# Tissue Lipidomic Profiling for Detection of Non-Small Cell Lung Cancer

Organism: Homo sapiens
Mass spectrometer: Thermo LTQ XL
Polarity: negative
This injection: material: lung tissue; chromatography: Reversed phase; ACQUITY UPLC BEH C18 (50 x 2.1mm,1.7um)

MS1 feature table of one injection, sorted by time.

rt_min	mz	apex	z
10.99	1196.7880	3.0e4	-
11.01	819.5848	1.5e5	-
11.01	112.0023	3.6e4	-
11.01	675.5147	3.5e4	-
11.01	237.0254	3.1e4	-
11.01	599.5262	3.0e4	-
11.01	827.6421	3.0e4	-
11.01	650.5723	2.9e4	-
11.01	173.1169	2.7e4	-
11.03	126.9688	4.6e5	-
11.03	121.0027	4.2e5	-
11.03	845.5995	1.1e5	1
11.03	893.6078	5.5e4	-
11.03	892.6443	5.2e4	-
11.03	215.9927	3.6e4	-
11.03	306.0824	3.2e4	-
11.05	805.6402	3.0e5	1
11.05	150.9900	3.4e4	-
11.05	223.1328	3.2e4	-
11.05	123.0184	3.2e4	-
11.05	147.0185	2.7e4	-
11.07	829.5941	1.2e5	-
11.07	714.6024	1.0e5	1
11.07	745.5014	4.8e4	-
11.07	783.6354	2.8e4	-
11.09	828.5834	7.1e4	-
11.09	730.5358	3.8e4	-
11.09	184.0249	2.8e4	-
11.11	207.0036	3.4e4	-
11.11	224.8023	3.3e4	-
11.11	767.5755	2.7e4	-
11.13	664.5876	9.5e4	1
11.13	126.0180	4.0e4	-
11.13	154.0131	3.4e4	-
11.13	460.3294	3.1e4	-
11.14	866.5890	3.6e5	1
11.14	816.6094	1.8e5	-
11.14	797.5871	9.1e4	1
11.14	740.5589	5.7e4	-
11.14	176.9607	4.9e4	-
11.14	297.2427	3.8e4	-
11.14	283.1906	3.4e4	-
11.14	381.2791	3.2e4	-
11.14	215.1277	3.1e4	-
11.14	134.0456	2.9e4	-
11.14	144.9902	2.8e4	-
11.14	230.0196	2.7e4	-
11.16	858.6765	2.5e5	1
11.16	821.6112	5.0e4	-
11.16	764.5827	4.3e4	-
11.16	130.0493	3.4e4	-
11.16	163.0215	3.0e4	-
11.18	682.5976	3.9e4	-
11.20	803.5782	3.9e5	-
11.20	819.6522	1.1e5	-
11.20	642.5487	4.7e4	-
11.20	616.5251	3.2e4	-
11.20	127.0384	2.7e4	-
11.22	959.5236	3.8e4	2
11.22	201.1120	3.3e4	-
11.22	920.6424	3.0e4	-
11.22	230.0309	2.9e4	-
11.24	124.9976	4.2e5	-
11.24	624.5561	2.8e5	-
11.24	820.6085	7.4e4	-
11.24	918.6588	3.4e4	-
11.24	145.0140	3.3e4	-
11.24	638.5701	2.9e4	-
11.24	285.2064	2.8e4	-
11.26	876.6877	4.5e5	1
11.26	641.5464	8.9e4	-
11.26	209.0092	4.4e4	-
11.26	871.6805	2.7e4	-
11.28	614.5273	8.9e4	1
11.28	785.9628	6.3e4	2
11.28	846.5628	5.9e4	-
11.28	693.5467	5.2e4	-
11.30	625.5593	1.1e5	-
11.30	294.1782	7.9e4	-
11.32	786.9672	3.3e4	-
11.32	574.4774	3.1e4	-
11.32	765.5858	2.8e4	-
11.36	676.5874	2.5e5	1
11.36	692.5436	1.3e5	-
11.36	869.6789	1.3e5	-
11.36	708.6141	9.8e4	-
11.36	693.5778	8.3e4	-
11.36	846.6216	6.9e4	-
11.36	143.0698	3.5e4	-
11.36	724.5697	3.5e4	-
11.36	163.0386	3.2e4	-
11.36	295.2271	3.0e4	-
11.36	148.0501	2.9e4	-
11.38	777.6037	5.4e4	-
11.38	699.5877	3.8e4	-
11.38	846.6664	3.5e4	-
11.40	666.5585	7.6e4	-
11.40	1034.7345	2.8e4	-
11.42	870.6809	8.0e4	-
11.42	155.0347	3.9e4	-
11.42	204.9878	3.7e4	-
11.44	124.9976	5.5e5	-
11.44	849.6687	1.5e5	1
11.44	698.5848	5.7e4	-
11.44	667.5620	5.6e4	1
11.44	847.6250	5.4e4	-
11.44	709.6170	5.4e4	-
11.44	910.6528	5.3e4	1
11.44	185.0806	4.7e4	-
11.44	573.4837	4.1e4	-
11.44	694.5802	3.8e4	-
11.44	896.6654	3.8e4	-
11.44	900.5946	3.0e4	-
11.46	121.0027	4.0e5	-
11.46	776.5998	9.5e4	-
11.46	656.5823	3.4e4	-
11.46	718.5618	3.3e4	-
11.46	584.5227	3.1e4	-
11.48	650.5720	8.8e4	1
11.48	725.6033	5.7e4	-
11.50	894.6584	2.3e5	1
11.50	640.5431	4.5e4	-
11.50	699.4952	4.5e4	-
11.50	186.1122	2.7e4	-
11.50	147.0185	2.6e4	-
11.52	847.5645	4.0e4	-
11.52	806.6480	3.4e4	-
11.52	163.0215	2.8e4	-
11.54	368.2667	4.4e4	-
11.54	732.5531	3.5e4	-
11.54	860.5989	2.8e4	-
11.54	157.0855	2.7e4	-
11.56	135.0184	5.7e4	-
11.56	112.0023	3.1e4	-
11.56	134.0456	2.9e4	-
11.60	231.0149	4.2e4	-
11.60	667.0613	2.9e4	-
11.62	193.0857	3.1e4	-
11.64	873.6687	3.9e5	1
11.64	206.0195	4.0e4	-
11.64	763.4448	3.6e4	-
11.64	192.0218	3.2e4	-
11.66	868.6435	2.5e5	1
11.66	191.1064	5.2e4	-
11.66	169.0856	3.5e4	-
11.66	207.0035	2.8e4	-
11.66	219.0147	2.8e4	-
11.68	165.0178	7.5e4	-
11.68	180.0035	4.5e4	-
11.68	108.0186	3.0e4	-
11.68	678.5579	3.0e4	-
11.70	818.6275	4.1e5	1
11.70	142.0395	4.5e4	-
11.70	204.9879	3.3e4	-
11.70	130.0494	2.9e4	-
11.72	126.9034	1.1e5	-
11.72	134.8930	8.3e4	-
11.72	152.0086	7.1e4	-
11.72	228.0152	4.9e4	-
11.72	696.5694	4.6e4	-
11.72	306.0825	3.6e4	-
11.72	584.5221	3.1e4	-
11.72	288.0718	3.1e4	-
11.72	724.9090	2.9e4	-
11.74	132.8663	3.8e5	-
11.74	249.9772	1.9e5	-
11.74	134.8633	1.8e5	-
11.74	235.9251	1.3e5	-
11.74	136.8617	1.0e5	-
11.74	146.9370	1.0e5	-
11.74	123.9004	8.5e4	-
11.74	308.0980	4.9e4	-
11.74	226.8000	4.8e4	-
11.74	175.0247	4.5e4	-
11.74	195.0496	4.2e4	-
11.74	123.0184	3.4e4	-
11.74	232.9306	3.3e4	-
11.74	163.9067	3.0e4	-
11.74	325.2166	2.8e4	-
11.74	230.0195	2.7e4	-
11.74	188.9406	2.6e4	-
11.76	781.5932	5.0e5	1
11.76	189.0070	4.9e4	-
11.76	723.5876	4.8e4	-
11.76	177.8586	3.3e4	-
11.76	180.8582	3.2e4	-
11.76	765.5604	2.8e4	-
11.76	115.0020	2.7e4	-
11.77	136.9977	2.3e5	-
11.77	136.0136	1.6e5	-
11.77	172.0502	2.7e4	-
11.77	199.0963	2.7e4	-
11.80	139.0055	1.4e5	-
11.80	148.0137	7.2e4	-
11.80	706.5999	7.0e4	1
11.80	237.0255	4.9e4	-
11.80	697.5728	4.1e4	-
11.80	204.9991	3.9e4	-
11.80	671.4650	2.9e4	-
11.82	921.6774	1.8e5	1
11.82	133.0126	1.5e5	-
11.82	900.5931	3.5e4	-
11.82	761.5330	3.3e4	-
11.82	689.5342	3.2e4	-
11.82	168.0037	3.1e4	-
11.83	135.9694	5.6e4	-
11.83	162.9810	5.5e4	-
11.83	139.9973	3.0e4	-
11.83	748.5676	2.8e4	-
11.83	192.0038	2.8e4	-
11.83	100.9319	2.7e4	-
11.85	164.9927	1.4e5	-
11.85	109.0027	4.4e4	-
11.85	223.0098	4.4e4	-
11.85	213.9882	4.0e4	-
11.85	785.9633	3.6e4	-
11.85	219.0146	3.1e4	-
11.85	160.0502	2.8e4	-
11.87	920.6739	3.1e5	-
11.87	230.0309	3.8e4	-
11.87	167.0084	3.1e4	-
11.87	132.0551	2.8e4	-
11.89	160.0137	8.1e4	-
11.89	468.1348	5.6e4	-
11.89	187.0248	4.6e4	-
11.89	151.0385	2.8e4	-
11.89	153.0290	2.6e4	-
11.91	155.0083	7.1e4	-
11.91	299.9183	6.4e4	-
11.91	148.0501	3.4e4	-
11.93	726.6250	8.3e4	1
11.93	848.6565	6.9e4	-
11.93	121.0391	5.8e4	-
11.93	596.5617	3.5e4	-
11.93	167.0347	3.1e4	-
11.93	163.0386	2.7e4	-
11.95	136.9977	2.4e5	-
11.95	716.5947	8.5e4	-
11.95	743.6135	7.8e4	1
11.95	107.0234	5.9e4	-
11.95	144.0552	3.5e4	-
11.95	145.0140	3.1e4	-
11.95	127.9722	2.9e4	-
11.95	144.0651	2.6e4	-
11.97	794.6135	2.1e5	1
11.97	157.0140	4.0e4	-
11.97	156.0552	2.9e4	-
11.99	151.0134	9.0e4	-
11.99	225.0116	6.6e4	-
11.99	847.5651	3.0e4	-
11.99	705.5507	2.9e4	-
12.01	159.0297	7.3e4	-
12.01	717.5985	5.7e4	-
12.01	122.0343	4.0e4	-
12.01	169.0502	3.2e4	-
12.01	869.6779	3.1e4	-
12.01	149.9817	2.9e4	-
12.03	248.9595	8.7e4	-
12.03	109.0391	5.2e4	-
12.07	184.0250	3.5e4	-
12.09	1178.7767	3.0e5	1
12.09	775.5930	3.5e4	-
12.09	325.2168	3.4e4	-
12.09	1181.7878	3.3e4	-
12.09	118.0394	2.8e4	-
12.11	870.6566	1.4e5	-
12.11	215.0193	6.8e4	-
12.11	133.0391	4.5e4	-
12.11	222.8966	4.1e4	-
12.11	173.0452	2.8e4	-
12.13	728.5063	5.2e4	1
12.13	728.4929	4.8e4	1
12.13	163.0247	4.4e4	-
12.13	120.0187	3.8e4	-
12.13	718.5976	3.6e4	-
12.13	651.5001	3.6e4	-
12.15	1180.7830	9.5e4	-
12.17	622.5768	1.0e5	1
12.19	796.5468	1.2e5	1
12.19	768.5949	1.0e5	1
12.19	1185.7336	9.6e4	-
12.19	119.0234	8.3e4	-
12.19	871.6609	7.5e4	-
12.19	134.0344	5.4e4	-
12.19	700.6083	5.1e4	-
12.19	889.6709	4.3e4	-
12.19	376.0854	3.1e4	-
12.19	295.0639	2.9e4	-
12.21	367.2633	1.2e5	-
12.21	238.8907	6.3e4	-
12.21	118.9909	3.5e4	-
12.21	194.0194	3.4e4	-
12.21	193.0857	3.2e4	-
12.21	699.4960	3.1e4	-
12.23	872.6835	1.2e5	-
12.23	758.5670	8.8e4	-
12.23	204.9558	6.0e4	-
12.23	130.0395	5.9e4	-
12.23	862.6535	5.8e4	1
12.23	940.6689	4.6e4	-
12.23	311.2010	3.7e4	-
12.23	137.0340	3.6e4	-
12.23	790.4690	3.5e4	-
12.23	221.0304	2.8e4	-
12.25	844.6437	1.2e5	1
12.25	1186.7365	7.6e4	-
12.25	890.6762	2.7e4	-
12.27	822.6004	8.9e4	-
12.27	224.8024	5.7e4	-
12.27	163.9068	3.4e4	-
12.27	127.0133	2.8e4	-
12.27	816.6097	2.7e4	-
12.27	224.8944	2.6e4	-
12.29	235.9251	1.1e5	-
12.29	146.9371	7.5e4	-
12.29	190.9272	6.3e4	-
12.29	759.5719	5.8e4	-
12.29	210.8829	4.9e4	-
12.29	941.6728	3.4e4	-
12.31	126.9688	4.2e5	-
12.31	814.6413	4.2e4	-
12.31	381.2792	3.4e4	-
12.31	789.9673	2.7e4	-
12.33	1152.7613	3.6e5	1
12.35	896.6730	1.4e5	1
12.35	846.6673	6.9e4	-
12.37	133.9980	5.5e5	-
12.39	674.6085	4.4e4	-
12.39	173.0087	3.1e4	-
12.39	810.9528	3.1e4	-
12.41	481.3313	4.3e4	-
12.41	914.6546	4.0e4	-
12.41	197.0091	3.5e4	-
12.43	148.9977	4.2e5	-
12.43	823.6047	5.2e4	-
12.43	960.0261	3.7e4	-
12.43	140.0337	2.8e4	-
12.45	893.6963	4.5e4	1
12.45	680.5437	4.0e4	-
12.45	1187.7415	3.9e4	-
12.45	123.0183	2.9e4	-
12.45	675.6117	2.8e4	-
12.45	199.0963	2.8e4	-
12.45	993.6464	2.8e4	-
12.49	803.5777	6.0e4	-
12.49	532.9243	3.6e4	-
12.49	138.0082	2.9e4	-
12.49	829.5980	2.8e4	-
12.51	909.6437	4.1e4	-
12.51	698.5125	3.4e4	-
12.51	163.9975	3.3e4	-
12.51	144.0651	3.1e4	-
12.51	774.5653	3.0e4	-
12.52	1183.2959	2.4e5	2
12.52	857.6056	1.3e5	-
12.52	857.5645	6.4e4	1
12.52	609.5575	3.3e4	-
12.55	704.5590	3.0e5	-
12.55	778.4641	1.3e5	-
12.55	800.5806	4.0e4	-
12.55	850.6453	3.3e4	-
12.55	256.9543	3.0e4	-
12.55	862.6876	3.0e4	-
12.56	797.9652	7.3e4	-
12.56	959.5232	4.4e4	-
12.56	894.6205	4.2e4	1
12.58	255.2322	3.6e4	-
12.58	797.5331	3.4e4	-
12.58	101.0227	2.8e4	-
12.60	861.6867	1.7e5	-
12.60	705.5617	1.2e5	-
12.60	778.9642	6.6e4	-
12.60	1185.3015	5.9e4	-
12.60	214.6709	3.6e4	-
12.60	283.1906	3.1e4	-
12.62	797.6500	4.5e5	1
12.62	925.6611	4.1e5	-
12.62	121.9979	1.0e5	-
12.62	146.0443	7.4e4	-
12.62	214.4201	6.9e4	-
12.62	987.6337	4.4e4	-
12.62	902.7051	3.8e4	-
12.62	584.5242	2.7e4	-
12.64	187.9405	1.6e5	-
12.64	775.5946	2.8e4	-
12.66	126.0010	9.1e4	-
12.66	857.7455	6.2e4	-
12.66	836.6283	6.0e4	-
12.66	139.0133	5.7e4	-
12.66	166.0391	4.5e4	-
12.66	199.0963	3.3e4	-
12.68	1173.2888	4.9e5	1
12.68	798.4642	7.1e4	-
12.68	315.0748	5.1e4	-
12.68	170.0093	3.7e4	-
12.68	162.0294	3.3e4	-
12.68	171.0297	2.9e4	-
12.68	117.0540	2.7e4	-
12.68	880.6084	2.7e4	-
12.70	971.7230	4.6e4	-
